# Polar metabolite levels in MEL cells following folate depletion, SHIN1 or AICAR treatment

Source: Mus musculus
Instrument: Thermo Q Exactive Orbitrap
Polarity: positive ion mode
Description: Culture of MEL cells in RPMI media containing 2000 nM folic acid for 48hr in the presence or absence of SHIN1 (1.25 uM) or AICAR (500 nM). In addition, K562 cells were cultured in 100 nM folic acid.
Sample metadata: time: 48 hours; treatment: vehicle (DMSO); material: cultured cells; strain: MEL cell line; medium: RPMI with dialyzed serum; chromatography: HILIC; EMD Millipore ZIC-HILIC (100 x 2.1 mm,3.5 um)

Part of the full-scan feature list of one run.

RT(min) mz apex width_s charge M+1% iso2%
8.50 203.103 1.6e6 16 - - -
8.50 180.087 1.6e6 32 - - -
8.50 231.098 1.5e6 32 - - -
8.50 130.050 1.2e6 20 - - -
8.50 190.071 1.1e6 16 - - -
8.50 191.067 9.8e5 27 - - -
8.50 250.092 9.1e5 20 - - -
8.50 220.082 8.2e5 27 - - -
8.50 208.082 8.0e5 20 - - -
8.50 298.077 8.0e5 11 - - -
8.50 139.119 7.9e5 7 - - -
8.50 132.102 7.3e5 7 - - -
8.50 271.093 7.0e5 5 - - -
8.50 261.072 6.7e5 17 - - -
8.50 268.067 6.6e5 13 - - -
8.50 213.088 6.5e5 25 - - -
8.50 273.072 6.2e5 14 - - -
8.50 136.062 5.5e5 25 - - -
8.50 206.066 5.4e5 23 - - -
8.50 243.061 5.0e5 20 - - -
8.50 215.067 5.0e5 20 - - -
8.50 181.009 4.7e5 20 - - -
8.50 263.088 4.6e5 23 - - -
8.50 266.087 4.5e5 20 - - -
8.50 218.066 4.1e5 25 - - -
8.50 167.082 3.4e5 7 - - -
8.50 182.082 3.3e5 16 - - -
8.50 246.061 3.2e5 16 - - -
8.50 471.127 3.0e5 9 - - -
8.50 264.072 2.9e5 23 - - -
8.50 262.092 2.8e5 33 - - -
8.50 231.061 2.7e5 27 - - -
8.50 169.061 2.6e5 18 - - -
8.50 152.072 2.5e5 14 - - -
8.50 446.077 2.5e5 15 - - -
8.50 666.133 2.5e5 11 - - -
8.50 329.098 2.5e5 18 - - -
8.50 317.033 2.4e5 18 - - -
8.50 315.119 2.4e5 11 - - -
8.50 116.034 2.4e5 25 - - -
8.50 128.071 2.4e5 23 - - -
8.50 288.083 2.3e5 17 - - -
8.52 318.027 4.2e5 11 - - -
8.52 338.109 4.0e5 15 - - -
8.54 302.053 1.7e6 17 - - -
8.54 319.023 1.6e6 16 1 10 -
8.54 201.016 1.0e6 11 - - -
8.54 495.140 8.0e5 17 1 23 -
8.54 325.031 7.6e5 9 - - -
8.54 194.066 6.0e5 16 - - -
8.54 372.141 5.7e5 16 1 9 -
8.54 400.126 4.9e5 17 - - -
8.54 574.096 4.8e5 14 - - -
8.54 194.118 4.3e5 112 - - -
8.54 319.077 4.2e5 15 - - -
8.54 144.982 3.6e5 30 - - -
8.54 288.072 3.2e5 15 - - -
8.54 324.093 2.7e5 25 - - -
8.54 84.045 2.7e5 36 - - -
8.54 273.022 2.6e5 13 - - -
8.54 412.049 2.4e5 10 - - -
8.54 295.114 2.4e5 26 - - -
8.54 324.035 2.3e5 7 - - -
8.54 325.052 2.3e5 11 - - -
8.58 202.035 2.0e6 9 - - -
8.58 407.094 1.8e6 9 1 14 -
8.58 334.077 1.6e6 24 - - -
8.58 201.051 1.5e6 11 - - -
8.58 160.024 1.5e6 23 - - -
8.58 204.051 1.4e6 11 - - -
8.58 178.035 1.2e6 39 - - -
8.58 194.103 1.1e6 27 - - -
8.58 180.051 1.1e6 11 - - -
8.58 162.040 1.1e6 32 - - -
8.58 156.029 1.1e6 23 - - -
8.58 209.077 9.6e5 14 - - -
8.58 338.051 9.5e5 7 - - -
8.58 210.061 9.1e5 16 - - -
8.58 245.066 7.4e5 27 - - -
8.58 340.047 7.4e5 7 - - -
8.58 336.054 7.1e5 7 - - -
8.58 319.114 6.8e5 15 1 5 -
8.58 363.121 6.5e5 9 1 25 -
8.58 194.085 6.3e5 84 - - -
8.58 264.108 6.1e5 23 - - -
8.58 176.056 5.9e5 18 - - -
8.58 346.125 5.5e5 13 - - -
8.58 290.056 4.9e5 5 - - -
8.58 128.034 4.9e5 41 - - -
8.58 158.045 4.9e5 23 - - -
8.58 219.087 4.8e5 11 - - -
8.58 172.024 4.7e5 25 - - -
8.58 166.091 4.7e5 14 - - -
8.58 446.054 4.6e5 6 - - -
8.58 398.093 4.5e5 16 1 7 -
8.58 228.090 4.5e5 9 - - -
8.58 225.091 4.4e5 9 - - -
8.58 250.057 4.4e5 16 - - -
8.58 444.057 4.4e5 5 - - -
8.58 268.104 4.1e5 28 - - -
8.58 306.082 4.1e5 18 - - -
8.58 117.018 4.0e5 20 - - -
8.58 355.075 3.9e5 11 - - -
8.58 308.091 3.6e5 17 - - -
8.58 157.013 3.6e5 27 - - -
8.58 448.051 3.5e5 6 - - -
8.58 219.108 3.5e5 9 - - -
8.58 372.056 3.5e5 8 - - -
8.58 213.094 3.5e5 9 - - -
8.58 182.045 3.5e5 18 - - -
8.58 342.044 3.5e5 7 - - -
8.58 304.114 3.4e5 23 - - -
8.58 322.107 3.3e5 9 - - -
8.58 330.130 3.2e5 13 - - -
8.58 285.047 2.8e5 6 - - -
8.58 354.084 2.8e5 11 - - -
8.58 265.112 2.7e5 19 - - -
8.58 390.067 2.6e5 10 - - -
8.58 407.024 2.6e5 8 - - -
8.58 290.087 2.6e5 24 - - -
8.58 391.054 2.6e5 5 - - -
8.58 250.050 2.5e5 10 - - -
8.58 366.140 2.4e5 19 - - -
8.58 313.176 2.3e5 9 - - -
8.58 223.092 2.2e5 11 - - -
8.58 420.076 2.2e5 9 - - -
8.60 338.342 1.9e6 26 1 19 2
8.60 291.052 1.8e6 7 1 9 -
8.60 308.079 1.8e6 7 1 8 9
8.60 374.070 1.4e6 26 1 15 -
8.60 342.080 9.3e5 10 1 11 -
8.60 265.103 6.1e5 13 - - -
8.60 294.082 5.9e5 25 - - -
8.60 276.072 5.3e5 24 - - -
8.60 263.000 4.0e5 9 - - -
8.60 312.038 3.1e5 6 - - -
8.60 305.036 2.4e5 10 - - -
8.61 230.027 2.0e6 11 - - -
8.61 232.043 1.9e6 11 - - -
8.61 159.040 1.8e6 14 - - -
8.61 129.018 1.3e6 9 - - -
8.61 190.035 1.2e6 14 - - -
8.61 313.034 1.2e6 7 1 13 -
8.61 238.092 1.2e6 14 - - -
8.61 214.032 9.4e5 25 - - -
8.61 183.077 8.7e5 16 - - -
8.61 184.108 8.1e5 18 - - -
8.61 401.215 7.4e5 16 - - -
8.61 164.056 6.7e5 14 - - -
8.61 274.092 6.5e5 13 1 14 -
8.61 244.093 6.4e5 18 - - -
8.61 260.172 6.4e5 10 - - -
8.61 176.092 6.1e5 30 - - -
8.61 203.053 5.9e5 7 - - -
8.61 177.051 5.7e5 11 - - -
8.61 230.114 5.6e5 16 - - -
8.61 256.043 5.5e5 7 1 25 108
8.61 118.050 5.1e5 36 - - -
8.61 220.095 5.0e5 11 - - -
8.61 153.066 5.0e5 16 - - -
8.61 230.077 4.8e5 14 - - -
8.61 360.140 4.2e5 19 1 8 -
8.61 307.083 4.2e5 6 - - -
8.61 299.038 4.1e5 9 - - -
8.61 212.107 4.0e5 11 - - -
8.61 189.985 3.9e5 11 - - -
8.61 212.056 3.9e5 16 - - -
8.61 225.006 3.7e5 7 - - -
8.61 236.113 3.4e5 9 - - -
8.61 329.008 3.0e5 7 - - -
8.61 318.081 2.8e5 24 - - -
8.61 207.098 2.5e5 20 - - -
8.61 241.035 2.5e5 14 - - -
8.61 262.056 2.4e5 8 - - -
8.61 138.076 2.3e5 14 - - -
8.61 119.082 2.3e5 14 - - -
8.61 244.191 2.3e5 14 - - -
8.61 244.043 2.3e5 9 - - -
8.61 209.056 2.2e5 9 - - -
8.63 314.085 6.3e5 8 - - -
8.65 172.061 7.4e5 14 - - -
8.65 191.103 4.4e5 16 - - -
8.65 251.052 3.0e5 8 - - -
8.67 297.070 2.6e5 25 - - -
8.67 402.145 2.2e5 11 - - -
8.73 107.066 1.3e6 14 - - -
8.73 74.060 1.2e6 14 - - -
8.73 432.155 7.5e5 11 1 18 -
8.73 124.073 4.3e5 14 - - -
8.73 90.092 2.5e5 11 - - -
8.75 373.208 2.2e5 18 - - -
8.77 218.114 1.3e6 18 - - -
8.77 78.067 9.8e5 16 - - -
8.77 332.147 6.2e5 11 - - -
8.77 375.199 3.0e5 17 - - -
8.77 86.096 2.5e5 18 - - -
8.77 329.146 2.4e5 16 - - -
8.78 310.113 2.5e5 9 - - -
8.80 110.071 1.2e6 14 - - -
8.80 251.124 1.1e6 14 - - -
8.80 118.079 1.1e6 14 - - -
8.80 164.085 5.3e5 11 - - -
8.80 337.090 3.8e5 23 - - -
8.80 241.023 2.8e5 11 - - -
8.80 258.156 2.4e5 6 - - -
8.84 167.045 1.0e6 14 - - -
8.84 401.137 6.3e5 17 - - -
8.84 343.153 4.1e5 22 - - -
8.84 424.115 2.2e5 7 - - -
8.88 258.088 1.6e6 16 - - -
8.88 307.040 4.6e5 10 - - -
8.88 468.155 3.6e5 7 - - -
8.88 318.077 2.8e5 21 - - -
8.88 312.121 2.3e5 7 - - -
8.88 294.109 2.3e5 7 - - -
8.88 258.161 2.2e5 9 - - -
8.92 283.110 1.8e6 12 - - -
8.92 537.196 1.6e6 9 1 22 -
8.92 261.605 1.2e6 9 - - -
8.92 132.071 1.1e6 16 - - -
8.92 698.266 1.1e6 11 - - -
8.92 269.095 8.5e5 6 - - -
8.92 98.984 6.8e5 11 - - -
8.92 285.110 6.4e5 14 - - -
8.92 132.070 6.4e5 14 - - -
8.92 523.200 5.7e5 8 - - -
8.92 277.084 3.2e5 10 - - -
8.92 71.072 3.1e5 11 - - -
8.92 446.160 2.8e5 14 - - -
8.92 384.065 2.6e5 16 - - -
8.92 282.095 2.3e5 9 - - -
8.94 261.172 7.1e5 18 - - -
8.94 296.098 4.8e5 16 - - -
8.94 261.180 4.4e5 18 - - -
8.94 403.136 4.1e5 17 - - -
8.94 321.106 2.5e5 15 - - -
8.95 86.096 8.8e5 14 - - -
8.95 397.154 6.9e5 10 - - -
8.95 71.073 6.0e5 16 - - -
8.95 469.199 5.1e5 16 - - -
8.95 105.110 5.1e5 11 - - -
8.95 166.063 3.6e5 16 - - -
8.95 386.169 3.4e5 9 - - -
8.95 431.148 2.5e5 9 - - -
8.97 296.066 1.4e6 18 - - -
8.99 258.000 1.9e6 17 - - -
8.99 258.132 1.9e6 12 - - -
8.99 261.117 1.3e6 16 - - -
8.99 258.148 1.2e6 6 - - -
8.99 275.088 9.4e5 12 - - -
8.99 432.144 7.4e5 11 1 26 -
8.99 666.132 5.5e5 16 - - -
8.99 344.073 5.2e5 7 - - -
8.99 132.025 3.1e5 18 - - -
9.03 380.112 9.2e5 10 1 28 -
9.03 86.096 6.2e5 7 - - -
9.03 83.060 4.7e5 18 - - -
9.03 440.061 4.3e5 19 - - -
9.03 308.108 3.8e5 7 - - -
9.07 155.045 6.2e5 7 - - -
9.07 193.083 5.6e5 9 - - -
9.07 159.077 5.3e5 20 - - -
9.07 405.209 4.8e5 14 - - -
9.07 186.040 3.4e5 43 - - -
9.07 328.187 2.8e5 8 - - -
9.07 278.087 2.6e5 13 - - -
9.07 119.090 2.5e5 50 - - -
9.07 124.087 2.5e5 41 - - -
9.07 334.124 2.3e5 9 - - -
9.07 297.069 2.2e5 14 - - -
9.09 414.065 3.2e5 10 - - -
9.11 173.056 7.0e5 11 - - -
9.11 333.086 6.5e5 51 1 20 22
9.11 376.129 6.3e5 10 1 19 -
9.11 171.040 3.7e5 11 - - -
9.11 240.072 3.4e5 9 - - -
9.11 157.080 3.1e5 16 - - -
9.11 156.052 3.1e5 9 - - -
9.11 333.094 2.3e5 6 - - -
9.14 329.146 1.9e6 15 1 16 1
9.14 189.051 8.1e5 11 - - -
9.14 234.077 5.9e5 14 - - -
9.14 143.045 3.9e5 14 - - -
9.14 118.079 3.5e5 18 - - -
9.14 162.040 2.4e5 11 - - -
9.18 223.048 1.1e6 9 - - -
9.18 320.091 1.0e6 15 - - -
9.18 220.075 7.7e5 14 - - -
9.18 125.071 4.8e5 14 - - -
9.18 377.203 2.8e5 9 - - -
9.18 248.035 2.7e5 11 - - -
9.18 342.073 2.5e5 10 1 25 -
9.22 147.070 1.6e6 9 - - -
9.22 154.100 1.2e6 11 - - -
9.22 147.068 5.3e5 14 - - -
9.22 201.051 5.3e5 21 - - -
9.22 185.033 4.4e5 9 - - -
9.22 191.040 3.7e5 11 - - -
9.22 189.124 3.1e5 14 - - -
9.22 118.066 2.6e5 43 - - -
9.22 426.048 2.6e5 8 - - -
9.22 374.131 2.5e5 10 1 8 -
9.22 315.127 2.4e5 6 - - -
9.24 358.164 5.1e5 10 1 17 -
9.26 171.077 1.8e6 16 1 8 -
9.26 197.092 6.3e5 32 - - -
9.26 151.048 4.9e5 14 - - -
9.26 235.634 4.6e5 11 - - -
9.26 394.136 4.1e5 9 1 18 -
9.26 152.032 3.3e5 11 - - -
9.26 293.146 3.0e5 10 - - -
9.26 74.097 2.7e5 50 - - -
9.26 268.560 2.3e5 11 2 46 -
9.30 130.056 1.5e6 11 - - -
9.30 87.055 1.1e6 7 - - -
9.30 73.790 1.0e6 14 - - -
9.30 185.092 8.3e5 21 - - -
9.30 131.047 7.3e5 14 - - -
9.30 536.112 6.5e5 10 1 26 14
9.30 428.037 6.3e5 14 - - -
9.30 126.022 5.8e5 14 - - -
9.30 147.125 5.3e5 11 - - -
9.30 384.549 5.2e5 13 1 4 -
9.30 524.059 4.8e5 14 1 23 -
9.30 147.087 4.6e5 11 - - -
9.30 187.072 4.1e5 7 - - -
9.30 130.090 3.9e5 16 - - -
9.30 95.061 2.6e5 21 - - -
9.30 219.061 2.6e5 23 - - -
9.30 143.082 2.3e5 43 - - -
9.30 315.154 2.3e5 13 - - -
9.33 686.098 1.4e6 14 1 24 -
9.33 220.082 1.1e6 14 - - -
9.33 174.088 7.8e5 18 - - -
9.33 330.095 7.5e5 11 1 10 -
9.33 73.789 6.6e5 14 - - -
9.33 157.061 5.4e5 18 - - -
9.33 424.571 2.4e5 9 - - -
9.33 188.103 2.3e5 27 - - -
9.37 145.061 4.6e5 18 - - -
9.37 287.084 4.2e5 8 - - -
9.37 196.057 3.2e5 9 - - -
9.37 199.072 2.9e5 18 - - -
9.37 132.077 2.7e5 14 - - -
9.37 667.125 2.7e5 14 - - -
9.37 263.003 2.7e5 11 - - -
9.41 74.024 7.7e5 14 - - -
9.41 298.040 7.2e5 11 - - -
9.41 134.058 6.9e5 11 - - -
9.41 177.025 6.6e5 14 - - -
9.41 141.018 6.2e5 16 - - -
9.41 258.061 4.1e5 15 - - -
9.41 281.062 3.4e5 10 1 5 -
9.41 265.114 3.4e5 6 - - -
9.41 361.058 3.2e5 10 - - -
9.41 129.018 3.0e5 14 - - -
9.41 111.055 2.9e5 32 - - -
9.41 378.084 2.5e5 9 - - -
9.41 383.039 2.4e5 9 - - -
9.41 348.140 2.4e5 11 - - -
9.41 158.154 2.2e5 48 - - -
9.43 389.178 5.1e5 9 1 7 -
9.45 268.103 1.9e6 10 1 10 4
9.45 190.108 8.2e5 43 - - -
9.45 88.039 7.6e5 14 - - -
9.45 255.059 5.6e5 15 1 14 -
9.45 365.105 5.2e5 9 - - -
9.45 171.017 4.8e5 11 - - -
9.45 231.098 3.4e5 27 - - -
9.45 205.082 2.9e5 25 - - -
9.45 207.062 2.8e5 18 - - -
9.45 457.158 2.6e5 13 1 11 -
9.45 139.087 2.6e5 21 - - -
9.45 323.145 2.4e5 13 - - -
9.45 133.054 2.3e5 9 - - -
9.45 493.111 2.2e5 9 1 35 -
9.49 361.183 1.5e6 11 1 14 -
9.49 446.187 1.2e6 14 1 18 2
9.49 192.051 9.5e5 37 - - -
9.49 219.098 6.6e5 43 - - -
9.49 194.066 4.9e5 14 - - -
9.49 215.067 4.6e5 18 - - -
9.49 473.120 4.5e5 10 1 21 -
9.49 329.062 4.3e5 13 1 5 -
9.49 210.061 4.0e5 14 - - -
9.49 247.093 3.5e5 23 - - -
9.49 420.107 3.5e5 11 1 23 -
9.49 365.130 3.2e5 8 - - -
9.49 118.050 2.5e5 18 - - -
9.49 386.021 2.4e5 9 - - -
9.51 251.070 7.3e5 11 1 16 -
9.51 334.125 6.6e5 11 1 11 -
9.51 304.114 3.5e5 10 1 6 -
9.51 322.125 3.0e5 7 - - -
9.52 174.040 1.2e6 37 - - -
9.52 180.087 1.1e6 21 - - -
9.52 188.019 1.1e6 14 - - -
9.52 172.061 9.3e5 14 - - -
9.52 144.066 5.7e5 14 - - -
9.52 134.045 5.1e5 14 - - -
